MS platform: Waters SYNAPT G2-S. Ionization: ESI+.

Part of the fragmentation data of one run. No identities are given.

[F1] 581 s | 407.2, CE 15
362.2 100
407.2 74
224.1 29
350.3 24
154.1 22
156.1 20
196.1 17
178.1 17
68.4 15
364.2 13
68.5 12
121.1 12
206.1 11
269.2 11
344.2 11
225.1 10
135.9 10
150.1 10
226.1 10
337.2 10
362.2 10
97.1 9

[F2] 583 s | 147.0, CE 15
118.3 100
138.4 82
132.5 69
99.8 67
122.2 63
129.1 47
63.5 44
113.9 41
115.5 38
115.4 36
104.3 34
80.2 30
116.0 29
111.6 27
116.2 27
120.5 27
129.1 27
113.2 26
89.1 23
82.6 21

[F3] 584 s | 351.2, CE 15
306.1 100
351.2 43
168.1 34
161.9 21
165.6 20
87.6 15
228.8 12
166.1 12
168.4 11
228.7 11
70.4 11
186.1 11
245.4 10
285.6 10
308.8 10
209.3 9
179.0 9
125.4 9
324.0 9
235.5 8
68.7 8
304.1 8

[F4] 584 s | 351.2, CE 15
306.1 100
351.2 49
168.1 38
186.1 27
79.0 17
161.0 16
140.1 16
306.5 9
308.1 9
250.0 9
161.0 9
178.1 9
101.1 8
179.8 7
271.0 7
346.8 7
169.1 6
95.1 6
190.9 6
309.1 6
348.7 6
241.9 5

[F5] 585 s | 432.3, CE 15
432.3 100
222.1 77
387.2 55
388.2 47
389.2 29
243.1 24
262.9 22
110.9 19
248.6 18
387.2 17
119.1 17
128.8 17
345.2 16
97.1 15
135.6 15
273.7 14
70.5 14
79.0 14
373.2 13
149.1 13
93.7 13
268.2 13

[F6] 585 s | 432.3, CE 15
432.3 100
387.2 56
388.2 44
164.1 39
432.2 28
222.1 23
222.1 20
86.1 19
241.2 16
387.2 16
388.2 15
408.6 15
389.2 15
267.2 14
147.0 12
268.2 12
103.1 11
183.7 11
222.2 11
133.0 11
229.1 11
184.1 10

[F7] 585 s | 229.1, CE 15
167.4 100
70.7 70
55.1 69
149.8 69
162.5 61
70.5 57
196.6 52
163.4 49
93.3 49
83.5 48
132.6 47
79.0 41
94.2 41
150.8 41
62.0 39
74.3 39
95.8 37
180.6 34
147.3 33
148.5 33
68.9 31
69.1 28

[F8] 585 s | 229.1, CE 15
118.4 100
74.8 44
146.9 40
190.6 40
136.7 37
114.4 34
121.0 32
144.3 21
227.3 21

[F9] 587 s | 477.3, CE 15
477.3 100
432.2 40
477.3 38
418.2 31
95.4 21
189.4 20
313.6 19
386.2 19
477.3 19
276.2 18
55.7 18
264.4 18
191.1 18
302.9 17
241.1 17
257.0 16
433.2 16
369.5 15
156.2 14
312.2 14
271.8 13
414.2 13

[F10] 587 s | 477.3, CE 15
477.3 100
432.2 41
418.2 26
295.2 25
294.2 17
163.1 14
414.2 13
265.2 10
431.3 9
447.7 9
201.9 9
191.1 8
107.1 7
203.9 7
389.2 7
433.2 6
416.2 6
131.1 6
464.3 6
142.3 5
154.1 5
215.9 5

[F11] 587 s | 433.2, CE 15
222.1 100
433.2 93
433.2 92
387.2 59
390.2 56
388.2 50
251.1 40
168.7 36
340.0 36
101.1 33
155.5 33
397.5 32
344.4 29
137.1 28
137.1 27
390.2 27
236.4 26
402.3 24
282.4 23
94.7 23
112.1 22
385.7 22

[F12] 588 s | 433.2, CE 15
389.2 100
433.2 86
388.2 78
433.2 75
387.2 74
293.2 53
388.2 45
433.3 38
222.1 37
249.2 37
112.1 34
103.1 33
239.1 31
97.1 31
189.0 30
164.1 27
418.5 24
268.2 20
373.2 20
387.9 19
387.2 18
81.0 17

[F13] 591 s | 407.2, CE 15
407.2 100
362.2 76
224.1 49
122.1 29
225.1 29
346.2 27
178.1 24
180.8 23
115.5 22
196.1 22
128.3 21
135.7 20
241.3 20
154.1 20
290.3 19
377.1 19
363.2 19
72.5 19
364.2 18
407.2 18
344.1 18
157.9 17

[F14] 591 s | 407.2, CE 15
407.2 100
362.2 94
224.1 66
196.1 40
407.2 33
139.1 33
167.1 30
139.1 28
363.2 22
221.2 21
178.1 19
119.2 18
407.2 17
91.1 17
207.1 17
244.6 17
303.9 17
136.4 16
407.2 16
91.0 15
93.1 15
263.3 14

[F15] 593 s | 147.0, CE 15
121.2 100
55.2 54
78.5 50
63.2 46
66.1 46
98.2 45
77.9 43
97.6 43
96.5 42
68.3 40
59.4 35
75.9 32
134.6 32
101.1 31
122.9 31
55.9 29
65.5 29
63.9 29
72.1 28
90.8 28
139.0 28
79.0 26

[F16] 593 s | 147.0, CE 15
62.5 100
133.0 45

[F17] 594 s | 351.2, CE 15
306.1 100
168.1 87
351.2 76
307.1 36
161.1 29
140.1 27
71.0 25
140.1 23
165.1 22
112.1 19
75.0 17
338.7 16
209.4 16
279.2 16
101.1 16
241.6 15
320.9 14
211.3 14
186.1 13
215.8 13
300.7 13
54.2 12

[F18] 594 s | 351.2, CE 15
306.1 100
168.1 37
351.2 28
307.1 19
140.1 14
263.1 12
306.2 11
351.2 10
186.1 9
294.1 9
168.1 9
117.0 9
169.1 9
275.2 9
141.1 9
154.9 9
71.5 8
188.0 8
308.3 7
188.0 7
137.1 7
237.3 7

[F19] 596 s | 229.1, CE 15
100.1 100
164.2 86
54.9 78
70.8 62
117.1 58
185.5 45
68.1 44
86.5 43
194.4 43
217.3 43
59.3 42
101.2 40
75.5 40
63.7 38
63.8 36
96.4 35
163.0 35
193.4 35
195.0 35
52.5 34
149.2 34
180.6 32

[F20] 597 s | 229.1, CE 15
120.8 100
51.6 57
193.2 47
219.4 46
146.9 31
225.7 21
205.0 19
226.8 16

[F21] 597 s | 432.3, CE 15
432.3 100
387.2 71
388.2 48
390.2 35
432.2 29
388.2 26
79.0 19
390.2 19
165.1 18
222.1 18
386.5 17
260.0 16
363.6 16
432.2 14
377.5 14
113.6 13
315.6 13
223.2 12
178.1 12
166.1 12
103.1 12
63.6 11

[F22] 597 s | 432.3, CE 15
432.3 100
387.2 71
388.2 67
387.2 21
103.1 20
432.2 19
79.0 18
389.2 18
249.2 17
193.1 17
415.6 17
222.2 16
163.5 13
373.2 12
264.5 12
291.9 12
329.0 11
146.5 10
182.1 10
371.2 10
166.1 10
430.4 10

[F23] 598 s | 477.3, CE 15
477.3 100
432.2 32
294.2 19
418.2 18
280.2 18
338.5 17
433.2 16
432.2 15
153.1 13
431.2 13
161.3 12
178.4 12
381.2 12
414.2 10
419.2 10
381.8 10
244.8 9
363.4 9
315.0 9
357.1 8
411.3 8
470.9 8

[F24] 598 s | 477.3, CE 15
477.3 100
432.2 89
433.2 71
294.2 50
477.3 42
266.2 41
477.3 27
434.2 26
432.2 25
181.1 25
294.2 21
266.2 19
196.5 18
221.1 18
294.2 18
117.1 17
269.1 16
477.2 16
415.2 15
109.1 15
432.9 15
264.2 14

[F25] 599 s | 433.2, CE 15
433.2 100
222.1 82
388.2 74
387.2 64
433.3 39
389.2 35
431.1 30
425.9 29
93.1 23
165.1 20
223.2 19
110.3 19
387.8 16
227.8 16
367.7 15
62.3 14
208.1 14
338.0 13
242.1 13
407.7 13
388.2 13
195.1 13

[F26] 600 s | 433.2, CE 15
433.2 100
222.1 44
387.2 30
388.2 28
165.1 19
222.2 18
133.5 16
165.1 14
389.2 14
321.1 14
256.1 13
390.2 12
395.5 12
112.1 10
301.0 10
137.1 9
238.2 9
209.5 9
287.0 9
422.3 9
397.2 8
333.1 8

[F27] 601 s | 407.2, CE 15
407.2 100
362.2 61
362.2 47
224.1 38
407.2 36
178.5 30
123.1 24
347.6 21
336.7 19
167.1 17
407.2 17
225.1 17
124.7 15
104.6 15
51.9 14
182.3 14
364.8 13
404.8 13
196.1 12
156.4 12
100.5 11
166.1 11

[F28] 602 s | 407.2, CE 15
407.2 100
224.1 50
362.2 42
362.2 36
407.2 32
254.1 31
97.1 29
196.1 28
172.1 25
93.1 22
364.2 22
91.1 18
81.2 18
224.1 18
364.2 18
122.6 17
127.2 15
317.5 15
363.2 15
202.9 15
120.7 14
269.2 14

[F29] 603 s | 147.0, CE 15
85.5 100
107.1 76
109.0 57
108.6 52
79.9 48
145.1 48
66.5 47
91.5 47
93.0 45
86.9 41
100.1 40
107.4 36
51.0 33
51.9 33
59.4 30
51.9 26
108.3 26
77.0 24
88.2 24
107.2 24
115.2 24
128.7 24

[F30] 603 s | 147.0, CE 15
137.4 100
62.7 71
119.0 68
115.6 63
51.2 57
107.8 54

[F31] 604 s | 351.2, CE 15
351.2 100
168.1 52
306.1 42
307.1 34
140.1 31
60.7 29
186.1 28
107.5 24
88.2 19
163.1 19
296.4 18
255.2 17
144.8 16
82.2 16
293.7 15
110.2 15
112.1 15
306.1 15
254.4 15
308.1 14
83.1 13
98.5 13

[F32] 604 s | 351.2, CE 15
351.2 100
168.1 94
306.1 93
79.0 40
166.3 39
113.1 27
180.5 23
69.1 23
272.9 23
328.4 21
79.1 19
86.1 19
193.1 19
196.8 19
245.8 18
140.1 18
117.0 17
236.5 17
170.0 16
303.8 16
306.2 16
60.8 15

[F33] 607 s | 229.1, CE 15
97.0 100
215.9 94
57.1 88
185.2 78
192.2 72
119.3 60
52.5 59
124.1 59
57.1 54
134.0 54
104.0 51
80.2 49
151.2 46
97.3 42
193.5 42
59.6 41
164.8 41
99.2 40
138.0 40
191.5 38
105.2 37
204.6 37

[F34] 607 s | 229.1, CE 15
145.6 100
106.2 90
50.6 61
191.6 49
139.2 41
79.1 38
121.7 38
146.9 36

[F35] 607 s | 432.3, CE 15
432.3 100
387.2 82
388.2 37
389.2 21
249.2 20
388.2 15
136.1 14
389.2 13
222.2 13
388.2 12
191.1 11
195.4 11
389.2 10
62.6 10
367.0 10
154.8 10
374.2 10
267.2 10
165.1 9
222.7 9
280.2 9
221.2 9

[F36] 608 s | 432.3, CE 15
387.2 100
432.3 61
222.2 30
388.2 29
389.2 21
388.2 18
112.1 17
136.1 16
404.9 16
389.2 15
138.1 14
267.2 13
98.0 10
390.2 10
144.1 10
109.1 9
363.0 9
250.2 9
388.2 8
296.9 7
212.1 7
403.4 7

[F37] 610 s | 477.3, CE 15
477.3 100
432.2 59
418.2 31
294.2 20
156.4 19
386.2 18
433.2 17
327.3 12
135.1 9
414.2 8
391.0 8
266.2 8
419.2 7
121.1 6
189.1 6
199.3 6
298.2 6
219.1 6
191.1 6
138.5 5
194.8 5
471.9 5

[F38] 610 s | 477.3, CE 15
477.3 100
432.2 29
191.1 10
414.2 8
163.1 8
294.2 8
418.2 8
197.9 6
448.2 5
260.9 5
168.1 4
280.2 4
152.1 4
218.8 4
203.1 4
219.1 4
220.2 4
140.0 4
133.1 3
177.1 3
281.2 3
388.2 3

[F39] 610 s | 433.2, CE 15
433.2 100
433.3 81
222.1 64
387.2 60
388.2 42
269.5 42
389.2 40
433.2 36
249.2 32
390.2 25
388.2 24
389.2 24
387.2 24
217.1 22
280.6 22
108.5 21
351.2 21
390.2 18
268.2 18
152.1 17
433.3 17
130.0 16

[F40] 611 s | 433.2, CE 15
433.2 100
222.1 49
388.2 37
95.1 25
97.1 25
164.1 19
388.2 18
388.3 16
387.2 15
79.0 13
433.3 13
68.0 13
123.1 12
389.2 11
82.5 9
109.1 9
267.2 9
136.1 9
184.1 9
269.0 8
287.0 8
137.1 8

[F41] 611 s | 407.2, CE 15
407.2 100
362.2 71
224.1 29
224.1 17
196.1 14
97.1 14
139.1 12
178.1 12
126.4 11
225.1 10
178.1 9
233.6 9
371.2 9
196.1 8
363.2 8
120.9 7
238.0 7
69.8 7
93.1 7
121.2 7
231.2 7
80.2 7

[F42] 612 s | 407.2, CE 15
407.2 100
362.2 45
224.1 30
224.1 18
108.2 16
137.1 13
121.1 13
139.1 13
225.1 11
362.2 11
327.2 10
269.2 10
140.1 10
196.1 9
363.2 8
280.2 8
347.2 8
397.2 8
243.9 8
364.2 8
400.8 7
248.3 6

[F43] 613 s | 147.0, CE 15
111.6 100
52.0 98
75.4 96
62.2 89
98.1 87
107.6 83
65.9 79
58.1 62
99.3 57
87.0 57
73.7 55
82.7 53
119.9 53
132.0 53
51.9 53
56.5 49
74.8 48
116.9 45
133.5 45
133.0 43
58.1 40
83.0 36

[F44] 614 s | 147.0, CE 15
127.9 100
123.6 83

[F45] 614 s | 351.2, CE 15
306.1 100
351.2 41
112.1 34
168.1 33
170.0 20
186.1 19
307.1 16
171.8 14
319.7 14
130.4 11
161.0 10
188.4 10
194.9 10
92.8 9
231.1 9
317.7 8
65.3 8
93.2 8
162.0 8
167.4 8
81.0 8
51.6 8

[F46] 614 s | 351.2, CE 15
351.2 100
306.1 86
306.1 69
168.1 68
307.1 43
112.1 35
308.1 22
140.1 22
313.1 20
120.0 18
186.1 16
306.1 15
323.2 13
169.2 12
189.0 12
86.1 10
140.1 10
334.4 10
122.1 9
172.7 9
306.8 9
50.5 8

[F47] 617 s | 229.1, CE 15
209.3 100
87.4 89
94.7 84
139.2 84
204.8 84
165.7 82
108.1 81
168.1 79
86.2 79
168.7 74
211.0 71
118.2 71
119.4 68
214.9 66
160.8 63
133.9 61
139.8 61
227.5 60
165.6 58
216.3 58
136.3 55
175.4 55

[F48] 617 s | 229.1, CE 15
196.0 100
201.8 68
169.2 60
218.6 55
205.8 53
111.5 45
194.0 36
136.9 32
63.5 30
148.5 30

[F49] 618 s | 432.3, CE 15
432.3 100
388.2 84
387.2 66
387.2 58
222.2 37
274.1 28
249.2 20
370.2 19
353.9 18
397.8 17
207.0 15
248.7 14
268.2 14
64.8 14
233.1 13
389.2 12
103.1 12
148.6 12
387.2 12
426.4 12
390.2 11
388.2 11

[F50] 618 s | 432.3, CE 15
432.3 100
387.2 90
222.1 37
388.2 32
388.2 29
137.1 27
388.2 25
103.1 22
219.3 21
193.1 20
389.2 18
389.2 18
194.2 14
373.2 13
329.1 13
249.2 12
179.2 12
389.2 12
374.8 12
69.0 12
348.2 11
389.2 9

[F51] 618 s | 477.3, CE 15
477.3 100
432.2 25
418.2 21
432.2 16
433.2 12
184.0 9
123.8 9
195.3 8
248.2 7
294.2 7
200.4 7
168.1 6
276.2 6
302.2 6
99.8 6
166.1 6
71.7 6
464.5 6
53.6 5
81.0 5
477.3 5
393.8 5

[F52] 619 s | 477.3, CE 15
477.3 100
432.2 39
294.2 18
282.8 17
426.3 13
477.3 11
460.3 10
86.1 9
192.1 9
219.1 9
274.8 8
418.2 8
433.2 7
312.0 7
276.2 7
121.1 6
163.1 6
107.1 6
357.2 6
250.1 6
419.2 6
434.2 6

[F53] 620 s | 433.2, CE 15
433.2 100
222.1 58
389.2 34
388.2 31
433.3 28
154.8 27
388.2 27
387.2 23
165.1 19
193.1 17
404.5 17
270.5 15
103.1 14
141.1 14
345.1 14
136.9 13
387.7 13
126.7 12
165.1 11
342.6 11
249.2 11
70.6 11

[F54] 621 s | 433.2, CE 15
388.2 100
433.2 100
433.3 52
387.2 48
389.2 47
388.2 33
379.3 31
390.2 23
222.1 23
390.2 22
194.2 22
359.5 21
223.2 20
137.1 19
204.1 18
382.7 18
229.1 17
249.2 17
386.2 17
86.1 16
269.2 14
194.1 14

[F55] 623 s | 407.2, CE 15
362.2 100
224.1 41
407.2 31
111.1 16
178.1 14
167.1 11
218.1 9
88.6 8
197.1 8
229.1 8
108.5 7
224.1 7
110.1 7
125.2 7
319.8 6
345.2 6
139.1 6
350.9 6
236.3 6
196.1 5
225.1 5
84.1 5

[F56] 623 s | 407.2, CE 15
407.2 100
362.2 54
224.1 26
206.1 17
313.2 13
97.1 12
178.1 9
154.1 8
149.1 7
277.1 7
201.1 7
178.1 6
363.2 6
225.1 6
196.1 6
210.1 6
344.1 6
364.1 6
72.0 5
127.1 5
370.2 5
95.1 5

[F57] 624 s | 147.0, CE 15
134.8 100
92.1 98
116.6 82
73.0 49
79.4 43
65.8 41
111.0 41
101.5 35
63.9 31
86.0 31
115.4 31
146.8 29

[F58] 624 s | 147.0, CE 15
132.0 100
98.0 93
136.0 75

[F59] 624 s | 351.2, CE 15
306.1 100
351.2 84
168.1 44
112.1 25
70.3 24
140.1 20
69.1 19
169.1 18
307.1 17
307.1 17
233.5 14
239.7 13
255.2 13
86.1 13
92.0 12
310.1 12
326.6 12
195.3 11
160.3 11
351.2 10
129.0 10
140.1 10

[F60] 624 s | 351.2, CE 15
306.1 100
168.1 64
351.2 36
140.1 11
186.1 10
79.0 9
169.1 8
307.1 8
112.1 7
224.7 7
264.8 6
208.0 6
140.1 6
95.1 6
69.0 6
246.2 5
253.9 5
308.1 5
123.1 5
305.1 5
314.6 4
264.2 4

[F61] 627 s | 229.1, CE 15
62.2 100
51.9 88
121.6 85
189.4 83
71.1 71
198.1 65
53.7 63
91.2 63
102.7 63
127.5 63
200.6 63
79.6 56
116.1 54
111.6 50
136.7 50
69.7 48
136.0 48
60.9 46
98.5 46
87.8 42
169.9 42
50.9 40

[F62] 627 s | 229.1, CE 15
209.1 100
161.9 93
115.8 79
107.2 43
138.8 42
206.1 36

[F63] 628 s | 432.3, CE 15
387.2 100
432.3 73
222.1 65
388.2 37
389.2 28
249.2 27
165.1 25
250.1 24
314.9 16
86.1 16
103.1 15
238.5 15
296.5 12
383.3 12
223.2 12
301.1 12
193.1 11
216.1 11
269.1 10
224.2 10
388.2 10
432.3 10
